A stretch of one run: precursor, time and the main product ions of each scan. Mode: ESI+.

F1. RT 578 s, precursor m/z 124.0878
mz,intensity
123.0919,16
123.9662,13
124.0378,11
124.0865,100

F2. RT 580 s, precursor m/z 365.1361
mz,intensity
233.1185,21
233.1671,16
319.2649,16
323.9684,18
349.1957,16
363.1387,12
363.1652,21
363.2108,16
365.1361,100

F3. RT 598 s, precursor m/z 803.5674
mz,intensity
117.0888,26
159.1323,23
173.1538,100
231.1947,77
233.1746,25
263.0535,30
288.9253,19
289.2385,20
301.2118,28
301.7201,26
371.2467,26
387.2827,21
423.3333,19
803.5563,21

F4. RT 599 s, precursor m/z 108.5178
mz,intensity
85.0805,50
88.0243,57
89.9595,66
90.9746,59
97.0092,70
97.9924,41
98.0118,80
100.0155,64
100.0294,48
101.0138,100

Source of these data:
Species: Homo sapiens
Acquired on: maXis
Clinical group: healthy
Material: skin swab, armpit
Time: Week 6
Method: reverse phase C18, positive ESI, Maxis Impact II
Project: Lululemon clothes study
Accession: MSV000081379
